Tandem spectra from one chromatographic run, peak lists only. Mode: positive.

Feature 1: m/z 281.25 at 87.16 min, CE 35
{"peaks": [[126.85, 50], [147.04, 78], [149.04, 130], [155.20, 130], [157.01, 54], [175.19, 209], [183.09, 105], [191.08, 56], [195.27, 52], [205.15, 50], [206.33, 60], [211.27, 71], [223.12, 193], [237.09, 89], [239.25, 91], [245.15, 458], [246.25, 136], [249.93, 74], [253.31, 148], [263.12, 999], [264.04, 64], [265.53, 53]]}

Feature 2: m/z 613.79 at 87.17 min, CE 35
{"peaks": [[252.94, 110], [309.24, 183], [331.21, 338], [351.45, 168], [359.07, 387], [419.08, 85], [428.52, 165], [463.44, 88], [483.19, 201], [496.39, 227], [515.76, 146], [523.08, 157], [525.40, 125], [526.43, 158], [548.82, 244], [558.67, 230], [567.59, 218], [569.69, 103], [571.45, 243], [572.26, 350], [596.22, 999], [606.71, 351]]}

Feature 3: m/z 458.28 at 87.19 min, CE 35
{"peaks": [[147.34, 80], [151.18, 121], [175.01, 185], [219.16, 88], [286.43, 82], [294.07, 110], [309.23, 268], [345.35, 163], [351.38, 67], [353.74, 187], [397.20, 99], [405.06, 68], [409.39, 88], [412.26, 285], [417.20, 279], [421.62, 92], [422.33, 145], [427.16, 96], [439.62, 207], [440.42, 999], [441.43, 202]]}

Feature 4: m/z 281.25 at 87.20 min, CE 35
{"peaks": [[110.97, 56], [118.96, 60], [135.13, 245], [140.83, 42], [155.84, 78], [181.15, 57], [193.21, 42], [194.26, 66], [199.32, 96], [203.23, 69], [206.92, 68], [219.01, 59], [221.33, 52], [223.11, 92], [225.18, 51], [235.05, 48], [239.08, 385], [239.73, 78], [245.33, 686], [246.41, 70], [263.10, 999], [264.18, 167]]}

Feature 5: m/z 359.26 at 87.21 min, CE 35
{"peaks": [[151.21, 61], [177.02, 41], [211.41, 12], [233.22, 27], [247.15, 33], [251.43, 412], [265.12, 134], [271.13, 12], [273.23, 21], [310.19, 29], [323.22, 87], [341.28, 999]]}

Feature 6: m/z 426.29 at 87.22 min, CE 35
{"peaks": [[155.17, 222], [184.73, 125], [229.20, 178], [259.33, 113], [270.54, 117], [286.27, 118], [306.16, 120], [328.74, 277], [332.30, 305], [339.36, 168], [363.16, 327], [379.95, 144], [395.23, 73], [408.17, 999], [409.31, 193], [425.89, 50]]}

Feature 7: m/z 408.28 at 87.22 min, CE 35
{"peaks": [[167.11, 122], [185.01, 102], [191.36, 179], [211.22, 206], [214.96, 109], [257.33, 126], [261.30, 320], [265.29, 238], [276.93, 492], [284.12, 103], [291.44, 179], [309.17, 266], [341.22, 72], [343.18, 397], [351.26, 297], [355.25, 147], [358.65, 53], [373.24, 827], [378.31, 144], [390.23, 999], [391.06, 132], [393.24, 375]]}

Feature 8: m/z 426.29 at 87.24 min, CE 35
{"peaks": [[163.01, 75], [220.41, 116], [223.12, 86], [225.02, 31], [241.06, 35], [265.00, 48], [267.43, 252], [281.13, 53], [309.18, 23], [318.37, 105], [334.26, 65], [338.99, 68], [351.54, 44], [372.95, 136], [378.38, 85], [380.04, 121], [385.40, 81], [390.84, 23], [408.05, 999], [409.11, 195], [410.34, 48]]}

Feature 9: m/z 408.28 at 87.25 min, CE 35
{"peaks": [[170.80, 188], [281.08, 364], [282.24, 347], [295.03, 172], [296.27, 139], [311.50, 527], [371.75, 720], [373.09, 999], [390.23, 559], [391.22, 535], [399.77, 525]]}

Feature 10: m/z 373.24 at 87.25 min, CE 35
{"peaks": [[146.98, 187], [159.15, 78], [180.98, 65], [191.07, 62], [229.08, 75], [243.24, 66], [251.26, 37], [265.07, 53], [279.31, 214], [281.37, 223], [283.49, 46], [308.96, 76], [311.31, 127], [313.26, 86], [315.63, 38], [337.25, 52], [338.35, 59], [339.43, 48], [354.49, 196], [355.34, 999], [356.92, 161], [364.00, 40]]}

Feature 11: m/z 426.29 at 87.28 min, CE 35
{"peaks": [[148.95, 69], [161.13, 193], [177.10, 59], [191.48, 93], [227.14, 107], [243.18, 128], [245.47, 220], [296.84, 69], [300.43, 125], [307.34, 151], [339.28, 198], [342.04, 87], [351.04, 208], [364.93, 69], [365.98, 38], [370.21, 182], [377.27, 320], [389.38, 168], [407.98, 999], [409.41, 262]]}

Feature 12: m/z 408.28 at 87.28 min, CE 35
{"peaks": [[116.98, 763], [136.91, 293], [157.31, 188], [174.86, 224], [203.63, 152], [209.19, 172], [281.53, 390], [306.02, 280], [366.91, 261], [372.72, 163], [380.20, 522], [390.26, 999], [391.43, 939], [398.76, 619]]}

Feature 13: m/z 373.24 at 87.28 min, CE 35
{"peaks": [[110.72, 85], [133.25, 38], [147.08, 51], [158.94, 149], [160.17, 71], [173.06, 51], [183.16, 126], [186.99, 141], [192.81, 78], [209.30, 146], [211.03, 58], [252.91, 65], [265.18, 71], [279.26, 39], [281.26, 385], [291.44, 81], [311.10, 81], [324.11, 75], [327.01, 154], [355.22, 999], [357.13, 28], [363.88, 35]]}

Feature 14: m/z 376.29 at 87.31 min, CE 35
{"peaks": [[227.11, 52], [236.17, 57], [237.39, 81], [241.11, 224], [256.96, 83], [282.49, 74], [291.40, 81], [295.69, 26], [314.89, 71], [319.40, 133], [320.48, 88], [323.28, 29], [327.30, 46], [341.37, 816], [343.04, 74], [345.09, 36], [358.23, 228], [359.12, 999]]}

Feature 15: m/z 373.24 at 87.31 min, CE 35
{"peaks": [[140.78, 127], [155.07, 98], [197.37, 76], [229.11, 34], [261.16, 52], [267.41, 64], [273.27, 208], [279.05, 289], [281.26, 611], [291.11, 148], [299.04, 206], [331.66, 200], [337.41, 70], [342.20, 130], [355.29, 999]]}

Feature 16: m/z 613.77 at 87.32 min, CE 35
{"peaks": [[265.30, 104], [310.21, 711], [366.96, 302], [371.22, 128], [409.65, 293], [442.47, 413], [527.34, 999], [535.53, 824], [567.55, 327], [571.02, 284], [595.21, 127]]}

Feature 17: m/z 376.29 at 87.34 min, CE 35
{"peaks": [[185.39, 175], [197.09, 352], [298.37, 365], [298.97, 89], [326.62, 182], [331.46, 120], [341.26, 999], [345.43, 94], [355.77, 280], [358.15, 281], [359.22, 609]]}

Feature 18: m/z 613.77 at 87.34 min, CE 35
{"peaks": [[455.27, 668], [497.27, 141], [509.33, 999], [535.73, 463], [536.49, 304], [569.70, 439], [572.29, 333], [579.55, 602], [596.15, 155]]}

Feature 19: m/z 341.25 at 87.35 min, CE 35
{"peaks": [[122.05, 17], [149.19, 16], [157.05, 14], [159.08, 16], [191.00, 17], [197.08, 16], [245.27, 20], [247.92, 67], [251.44, 28], [260.30, 23], [293.11, 109], [296.40, 14], [297.25, 34], [298.38, 15], [300.32, 61], [306.66, 40], [307.44, 16], [311.17, 25], [313.27, 14], [323.43, 290], [324.31, 999], [325.27, 29]]}

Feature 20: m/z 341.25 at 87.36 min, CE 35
{"peaks": [[120.97, 19], [135.07, 32], [177.23, 12], [187.04, 57], [199.16, 19], [205.16, 16], [217.29, 15], [219.31, 19], [245.24, 15], [247.19, 64], [259.32, 40], [295.11, 31], [296.69, 25], [299.57, 24], [305.30, 47], [320.32, 14], [323.37, 999]]}

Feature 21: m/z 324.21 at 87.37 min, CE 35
{"peaks": [[135.98, 13], [212.17, 24], [268.27, 999], [282.43, 12], [306.26, 28]]}

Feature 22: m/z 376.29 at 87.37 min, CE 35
{"peaks": [[116.73, 58], [176.55, 27], [241.44, 14], [254.27, 77], [284.90, 108], [295.20, 51], [307.09, 21], [327.07, 114], [341.37, 999], [345.11, 77], [348.18, 24], [358.50, 208], [359.32, 154], [374.24, 42]]}

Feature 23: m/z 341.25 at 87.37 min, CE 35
{"peaks": [[109.13, 25], [136.97, 13], [144.86, 19], [161.02, 14], [167.26, 14], [199.27, 11], [245.39, 20], [249.17, 34], [250.25, 11], [255.60, 50], [259.20, 14], [267.56, 16], [293.05, 14], [294.19, 17], [301.22, 18], [307.26, 19], [312.21, 20], [325.26, 999]]}

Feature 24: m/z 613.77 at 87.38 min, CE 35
{"peaks": [[255.89, 125], [419.80, 999], [519.18, 542], [525.58, 387], [578.32, 256], [596.43, 476]]}

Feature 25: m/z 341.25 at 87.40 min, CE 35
{"peaks": [[111.02, 17], [122.16, 11], [123.03, 17], [136.71, 28], [168.85, 15], [175.08, 16], [176.69, 12], [211.06, 21], [227.07, 15], [229.25, 10], [247.14, 17], [249.31, 31], [257.06, 14], [268.98, 19], [301.25, 38], [307.16, 69], [312.64, 24], [325.20, 999], [326.27, 36]]}

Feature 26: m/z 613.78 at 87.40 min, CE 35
{"peaks": [[297.07, 999], [311.21, 225], [315.14, 121], [385.66, 447], [455.08, 248], [558.53, 400], [575.06, 173], [578.68, 524]]}

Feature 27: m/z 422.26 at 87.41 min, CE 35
{"peaks": [[226.93, 86], [234.27, 52], [277.39, 331], [280.88, 157], [297.22, 92], [348.15, 112], [355.49, 999], [357.37, 229], [377.58, 313], [387.28, 97], [403.41, 111], [404.60, 552]]}

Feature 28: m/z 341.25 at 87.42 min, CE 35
{"peaks": [[111.11, 12], [135.02, 124], [157.06, 22], [158.83, 42], [165.07, 64], [169.00, 54], [173.03, 55], [187.15, 28], [191.94, 22], [193.02, 13], [211.05, 16], [222.64, 11], [237.27, 18], [247.17, 61], [258.89, 17], [295.23, 69], [299.32, 33], [300.02, 12], [305.32, 34], [323.26, 999]]}

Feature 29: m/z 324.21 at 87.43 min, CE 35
{"peaks": [[212.09, 38], [268.15, 999], [268.77, 11], [308.11, 26]]}

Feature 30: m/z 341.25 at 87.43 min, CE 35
{"peaks": [[109.08, 16], [122.93, 78], [127.13, 21], [142.07, 40], [150.67, 14], [165.15, 20], [174.72, 38], [233.25, 30], [255.15, 19], [281.38, 16], [301.20, 29], [307.21, 83], [325.15, 999]]}

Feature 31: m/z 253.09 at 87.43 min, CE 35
{"peaks": [[79.01, 94], [89.02, 151], [112.61, 87], [123.13, 101], [126.96, 67], [133.02, 158], [136.73, 43], [140.36, 67], [147.32, 51], [151.04, 619], [182.99, 202], [186.10, 82], [197.31, 43], [207.06, 82], [211.20, 166], [217.22, 71], [225.23, 426], [235.18, 999], [237.07, 55], [251.11, 77], [253.29, 254]]}

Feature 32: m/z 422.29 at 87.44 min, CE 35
{"peaks": [[146.98, 354], [156.86, 284], [179.16, 269], [203.39, 537], [229.23, 440], [245.22, 152], [257.04, 440], [265.66, 260], [275.43, 199], [277.43, 697], [283.38, 157], [295.07, 303], [311.35, 316], [321.72, 133], [377.25, 382], [381.71, 284], [387.21, 532], [404.44, 999], [405.35, 673]]}

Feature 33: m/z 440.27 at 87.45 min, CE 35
{"peaks": [[132.87, 86], [157.47, 225], [211.25, 151], [217.32, 154], [277.05, 216], [280.86, 90], [318.31, 157], [327.31, 111], [347.28, 69], [351.66, 75], [391.19, 202], [393.71, 155], [404.53, 69], [421.42, 500], [422.42, 999], [423.25, 450], [425.24, 187]]}

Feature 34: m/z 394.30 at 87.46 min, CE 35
{"peaks": [[135.01, 323], [171.19, 356], [185.23, 118], [217.96, 88], [223.20, 88], [227.15, 65], [234.90, 236], [238.29, 582], [244.45, 146], [293.11, 141], [341.36, 556], [344.75, 284], [347.28, 383], [348.30, 186], [353.06, 598], [375.39, 135], [376.54, 999], [377.37, 465], [378.47, 285], [380.20, 118], [384.95, 775]]}

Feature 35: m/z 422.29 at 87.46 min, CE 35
{"peaks": [[127.12, 261], [131.09, 224], [144.91, 451], [146.88, 142], [169.17, 301], [205.19, 177], [217.28, 215], [230.80, 247], [246.83, 424], [276.98, 617], [355.23, 540], [357.43, 195], [372.98, 168], [387.16, 520], [396.27, 455], [402.98, 325], [404.43, 999], [405.06, 208]]}

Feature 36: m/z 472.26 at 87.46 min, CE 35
{"peaks": [[255.33, 779], [355.03, 433], [359.10, 767], [423.37, 999], [431.13, 375], [441.48, 385], [454.18, 872]]}

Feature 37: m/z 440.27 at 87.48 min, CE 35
{"peaks": [[159.23, 113], [187.09, 345], [237.36, 113], [293.20, 103], [335.58, 113], [339.23, 338], [399.09, 188], [404.82, 831], [422.22, 999]]}

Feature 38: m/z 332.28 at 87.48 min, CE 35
{"peaks": [[129.00, 208], [133.21, 230], [139.30, 139], [149.41, 210], [154.87, 206], [169.17, 320], [187.34, 458], [207.02, 170], [208.86, 309], [214.70, 245], [221.29, 135], [226.61, 84], [238.16, 139], [239.17, 239], [279.46, 585], [282.75, 169], [300.58, 96], [314.05, 376], [314.96, 999]]}

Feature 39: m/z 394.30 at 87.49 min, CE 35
{"peaks": [[124.59, 503], [139.02, 984], [339.37, 517], [341.35, 929], [376.02, 999]]}

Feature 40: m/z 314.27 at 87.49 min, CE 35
{"peaks": [[218.26, 29], [219.98, 44], [282.88, 181], [294.61, 75], [296.24, 836], [297.17, 999]]}

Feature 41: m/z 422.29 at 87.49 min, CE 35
{"peaks": [[169.02, 321], [225.18, 373], [236.99, 295], [244.07, 946], [245.28, 243], [253.56, 224], [285.38, 331], [293.19, 706], [327.09, 218], [337.13, 649], [339.34, 595], [339.95, 638], [347.45, 227], [355.20, 787], [357.26, 450], [373.12, 999], [376.57, 597], [377.39, 415], [379.32, 341], [386.53, 377], [387.15, 384], [404.52, 676]]}

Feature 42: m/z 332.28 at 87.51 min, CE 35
{"peaks": [[109.07, 55], [130.99, 61], [137.11, 61], [148.66, 173], [154.56, 61], [157.02, 67], [189.05, 103], [194.85, 295], [199.02, 331], [218.90, 137], [227.33, 287], [241.07, 48], [246.23, 112], [254.98, 48], [262.29, 147], [279.59, 498], [314.30, 115], [315.12, 999]]}

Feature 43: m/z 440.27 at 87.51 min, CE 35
{"peaks": [[133.06, 165], [149.01, 189], [152.96, 145], [155.25, 179], [185.15, 141], [187.38, 225], [191.20, 77], [223.34, 315], [231.05, 180], [266.11, 361], [289.04, 101], [291.36, 195], [293.25, 131], [309.03, 285], [336.28, 505], [346.47, 274], [353.51, 97], [404.49, 529], [405.51, 669], [422.41, 999], [423.43, 274]]}

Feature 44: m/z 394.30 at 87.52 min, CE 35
{"peaks": [[214.90, 500], [243.41, 734], [309.11, 677], [315.45, 630], [323.06, 422], [341.45, 479], [344.50, 606], [348.24, 484], [350.30, 384], [353.13, 407], [359.04, 578], [375.74, 444], [376.38, 982], [377.38, 999], [385.28, 340]]}

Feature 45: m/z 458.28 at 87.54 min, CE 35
{"peaks": [[146.87, 282], [149.17, 495], [187.05, 170], [211.31, 383], [230.34, 165], [315.38, 701], [363.78, 196], [402.56, 111], [412.09, 158], [422.27, 840], [423.10, 462], [429.29, 595], [439.32, 521], [440.80, 999], [441.48, 911]]}

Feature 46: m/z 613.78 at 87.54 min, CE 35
{"peaks": [[285.43, 592], [302.02, 797], [357.31, 661], [367.47, 633], [423.21, 799], [426.35, 862], [453.52, 778], [514.21, 747], [518.20, 201], [536.16, 321], [554.54, 306], [571.73, 999], [596.23, 507]]}

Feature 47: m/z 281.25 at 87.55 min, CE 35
{"peaks": [[110.63, 58], [127.01, 52], [136.75, 90], [151.02, 65], [157.00, 201], [163.16, 154], [164.94, 123], [166.90, 78], [168.67, 81], [175.00, 170], [199.02, 144], [205.25, 105], [207.40, 47], [211.37, 56], [217.14, 152], [222.95, 69], [227.18, 61], [233.82, 260], [235.36, 92], [239.31, 287], [245.04, 999], [263.21, 733]]}

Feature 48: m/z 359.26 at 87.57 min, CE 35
{"peaks": [[124.97, 17], [139.30, 23], [164.40, 14], [219.01, 24], [232.85, 28], [247.30, 14], [251.45, 258], [265.36, 98], [273.16, 28], [291.49, 20], [300.97, 14], [302.90, 25], [310.14, 27], [311.66, 12], [315.52, 52], [323.52, 28], [330.19, 28], [341.25, 999]]}

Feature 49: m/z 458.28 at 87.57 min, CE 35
{"peaks": [[131.04, 474], [147.24, 256], [179.10, 265], [232.01, 256], [237.21, 423], [282.37, 512], [308.38, 107], [397.42, 326], [404.46, 536], [405.34, 194], [417.35, 119], [426.99, 518], [440.20, 939], [449.62, 999]]}

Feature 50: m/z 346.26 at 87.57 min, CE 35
{"peaks": [[140.76, 378], [169.15, 220], [209.15, 147], [224.55, 236], [227.31, 267], [232.09, 340], [237.32, 123], [239.61, 113], [251.29, 116], [257.31, 169], [258.10, 127], [269.13, 255], [274.99, 164], [279.33, 731], [293.15, 232], [297.19, 207], [310.24, 140], [311.08, 243], [315.11, 442], [317.12, 140], [328.27, 999], [329.16, 804]]}

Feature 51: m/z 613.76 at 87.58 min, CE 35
{"peaks": [[259.69, 219], [306.96, 295], [353.44, 122], [365.40, 308], [377.90, 197], [481.14, 387], [509.48, 532], [572.32, 142], [578.09, 501], [584.23, 151], [595.61, 893], [596.39, 999]]}

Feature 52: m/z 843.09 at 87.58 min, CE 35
{"peaks": [[638.53, 908], [675.39, 999]]}

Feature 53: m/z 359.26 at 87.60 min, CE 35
{"peaks": [[118.76, 25], [120.79, 16], [153.24, 36], [187.04, 25], [203.35, 34], [204.99, 23], [213.19, 13], [239.13, 14], [247.02, 39], [251.29, 312], [252.46, 27], [265.23, 113], [290.84, 23], [301.54, 38], [315.48, 28], [341.23, 999]]}

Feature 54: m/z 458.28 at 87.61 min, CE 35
{"peaks": [[151.87, 275], [215.42, 308], [356.37, 445], [372.41, 575], [422.06, 999], [427.21, 308], [440.46, 258], [441.26, 601]]}

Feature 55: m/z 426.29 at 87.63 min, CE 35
{"peaks": [[176.79, 137], [203.17, 143], [207.09, 81], [225.25, 32], [237.18, 96], [241.01, 28], [250.95, 28], [263.16, 168], [273.23, 120], [281.12, 55], [309.13, 137], [334.21, 36], [356.30, 141], [373.29, 49], [381.04, 113], [390.48, 349], [398.24, 59], [407.74, 999], [408.56, 655]]}

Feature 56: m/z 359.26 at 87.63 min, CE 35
{"peaks": [[120.96, 22], [133.08, 24], [173.04, 14], [191.04, 15], [201.17, 21], [202.96, 14], [211.01, 16], [229.33, 18], [233.34, 22], [247.14, 76], [251.28, 284], [252.99, 13], [265.28, 84], [273.11, 11], [294.85, 14], [303.31, 17], [313.25, 15], [315.09, 22], [323.25, 42], [331.36, 11], [341.20, 999], [342.28, 11]]}

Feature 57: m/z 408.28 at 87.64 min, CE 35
{"peaks": [[135.08, 290], [206.17, 115], [229.16, 72], [261.61, 105], [268.56, 370], [280.03, 257], [285.31, 360], [305.13, 126], [333.08, 300], [341.24, 115], [342.72, 491], [354.97, 148], [359.09, 971], [373.51, 999], [377.50, 606], [390.19, 750], [390.81, 551], [391.42, 743]]}

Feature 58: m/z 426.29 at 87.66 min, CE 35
{"peaks": [[155.17, 139], [157.09, 145], [181.47, 200], [192.69, 94], [194.96, 274], [243.41, 138], [263.28, 170], [285.33, 231], [288.27, 396], [300.18, 298], [366.24, 584], [395.36, 254], [408.22, 999], [409.36, 170]]}

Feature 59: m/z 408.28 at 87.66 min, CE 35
{"peaks": [[123.04, 78], [145.11, 56], [155.09, 56], [219.18, 118], [251.44, 143], [259.24, 95], [263.10, 90], [265.24, 83], [273.43, 110], [279.74, 137], [301.23, 49], [306.56, 181], [329.18, 99], [343.19, 49], [354.09, 58], [358.60, 63], [359.35, 55], [365.76, 43], [372.44, 82], [373.11, 83], [377.11, 116], [390.23, 999]]}

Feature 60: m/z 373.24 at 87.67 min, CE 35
{"peaks": [[135.03, 84], [144.90, 65], [158.84, 35], [172.92, 83], [243.33, 54], [259.13, 101], [261.37, 75], [265.44, 53], [279.05, 97], [281.33, 134], [282.95, 39], [313.13, 51], [314.37, 49], [324.17, 145], [327.35, 99], [337.39, 94], [341.30, 84], [342.05, 83], [354.96, 999], [355.57, 231], [363.25, 118], [364.40, 151]]}

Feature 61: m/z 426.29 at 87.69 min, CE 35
{"peaks": [[128.83, 144], [219.46, 399], [241.88, 242], [244.99, 416], [282.75, 232], [297.91, 255], [333.61, 337], [357.59, 107], [364.28, 423], [384.77, 262], [389.37, 236], [390.91, 517], [397.98, 918], [407.76, 573], [408.87, 143], [409.66, 999], [410.96, 300]]}

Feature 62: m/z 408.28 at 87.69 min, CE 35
{"peaks": [[122.91, 153], [145.20, 99], [166.50, 250], [207.13, 124], [225.11, 104], [233.10, 125], [235.34, 83], [249.36, 462], [251.39, 254], [265.35, 80], [267.27, 287], [279.19, 254], [341.34, 175], [358.88, 161], [363.38, 65], [367.27, 197], [370.14, 92], [372.05, 228], [372.97, 240], [377.33, 444], [390.70, 999], [391.34, 690]]}

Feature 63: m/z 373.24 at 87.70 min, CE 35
{"peaks": [[135.12, 71], [200.92, 17], [219.27, 24], [223.05, 43], [265.03, 63], [271.31, 31], [279.48, 28], [281.30, 255], [299.27, 45], [303.30, 51], [315.28, 29], [318.97, 41], [319.62, 50], [322.04, 33], [329.22, 41], [337.98, 26], [339.50, 45], [355.37, 999], [356.21, 177], [373.02, 75]]}

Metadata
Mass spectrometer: LTQ-FT (Thermo Fisher Scientific)
Run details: blank injection
Dataset: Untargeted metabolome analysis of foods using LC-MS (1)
